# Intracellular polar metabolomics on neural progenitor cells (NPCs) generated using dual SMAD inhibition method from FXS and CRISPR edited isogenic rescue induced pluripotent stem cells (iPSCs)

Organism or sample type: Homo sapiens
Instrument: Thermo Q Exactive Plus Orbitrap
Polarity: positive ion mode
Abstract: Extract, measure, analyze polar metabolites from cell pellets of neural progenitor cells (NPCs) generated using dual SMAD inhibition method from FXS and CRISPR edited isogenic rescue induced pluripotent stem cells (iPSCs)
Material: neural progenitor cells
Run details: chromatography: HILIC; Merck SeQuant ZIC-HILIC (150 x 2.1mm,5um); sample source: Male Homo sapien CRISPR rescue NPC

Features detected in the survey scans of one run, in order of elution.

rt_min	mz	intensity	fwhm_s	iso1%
10.56	365.207	3.8e4	27	-
10.56	230.102	3.7e4	14	-
10.59	188.176	3.1e5	46	-
10.59	621.317	2.1e5	20	-
10.59	268.119	4.9e4	29	-
10.59	358.875	4.1e4	33	-
10.61	828.087	4.5e5	14	-
10.61	828.421	2.0e5	19	-
10.61	621.568	1.7e5	7	-
10.61	621.443	1.7e5	14	-
10.61	621.693	1.2e5	9	-
10.61	238.038	8.3e4	9	-
10.61	993.502	7.9e4	14	-
10.61	89.060	5.4e4	68	-
10.61	122.096	4.8e4	30	-
10.61	195.088	3.6e4	13	-
10.64	827.920	3.3e5	12	104
10.64	710.506	1.8e5	13	-
10.64	621.067	5.7e4	17	-
10.64	300.983	4.8e4	29	-
10.64	127.050	4.3e4	59	-
10.66	993.704	6.8e4	17	-
10.66	148.087	5.4e4	111	-
10.66	399.890	3.7e4	14	-
10.69	444.031	8.3e4	12	-
10.71	248.076	2.4e5	12	-
10.71	621.192	1.9e5	16	-
10.71	277.103	7.1e4	9	-
10.71	388.341	6.0e4	19	-
10.71	193.154	4.5e4	33	-
10.71	207.113	4.5e4	10	-
10.71	75.058	3.9e4	12	-
10.71	186.112	3.1e4	16	-
10.71	400.244	3.1e4	10	-
10.73	206.152	9.9e4	19	-
10.73	216.087	4.7e4	7	-
10.73	133.079	4.5e4	46	-
10.76	250.051	1.7e5	123	-
10.76	635.141	8.6e4	12	-
10.76	205.097	5.6e4	27	-
10.76	176.070	3.4e4	17	-
10.78	307.083	1.9e5	10	-
10.78	96.064	4.6e4	16	-
10.78	223.107	4.5e4	14	-
10.78	215.094	4.1e4	14	-
10.81	263.087	1.1e5	13	-
10.81	245.077	6.8e4	10	-
10.81	356.887	5.5e4	126	-
10.81	128.107	4.2e4	39	-
10.81	122.060	3.2e4	9	-
10.83	118.082	1.1e5	52	-
10.83	184.097	5.0e4	32	-
10.83	180.044	4.4e4	39	-
10.85	249.071	3.3e5	12	-
10.85	172.112	3.8e4	19	-
10.88	101.116	3.7e4	12	-
10.88	156.065	3.3e4	14	-
10.90	163.098	4.9e4	39	-
10.90	206.067	4.4e4	35	-
10.90	176.139	3.7e4	14	-
10.93	163.123	3.8e4	16	-
10.95	179.154	1.5e5	62	-
10.95	136.067	6.2e4	19	-
10.95	150.103	5.4e4	146	-
10.95	237.163	3.9e4	17	-
10.97	164.128	2.7e5	24	-
10.97	502.002	1.9e5	16	-
10.97	617.947	7.0e4	20	-
10.97	152.090	5.8e4	58	-
10.97	185.165	5.7e4	159	-
10.97	254.938	4.5e4	23	-
11.00	91.055	1.0e5	19	-
11.00	212.104	6.7e4	24	-
11.00	547.971	5.7e4	14	-
11.00	278.909	4.9e4	124	-
11.00	706.080	4.3e4	6	-
11.00	109.101	3.7e4	10	-
11.00	272.185	3.4e4	10	-
11.02	222.112	7.3e4	192	-
11.02	485.978	6.5e4	19	-
11.02	268.118	5.6e4	24	-
11.02	207.017	3.8e4	12	-
11.02	253.147	3.2e4	22	-
11.05	380.857	6.1e4	121	-
11.05	136.067	5.7e4	10	-
11.05	122.086	5.4e4	53	-
11.05	150.091	5.2e4	184	-
11.05	296.045	5.1e4	29	-
11.05	154.050	5.0e4	19	-
11.05	264.071	4.9e4	9	-
11.05	172.169	4.3e4	32	-
11.05	456.840	3.2e4	7	-
11.07	117.066	4.2e4	69	-
11.09	322.992	5.1e4	12	-
11.09	300.983	5.0e4	14	-
11.09	429.278	4.7e4	30	-
11.09	147.055	4.3e4	52	-
11.09	232.083	4.0e4	12	-
11.09	170.117	3.5e4	16	-
11.12	152.082	6.3e4	192	-
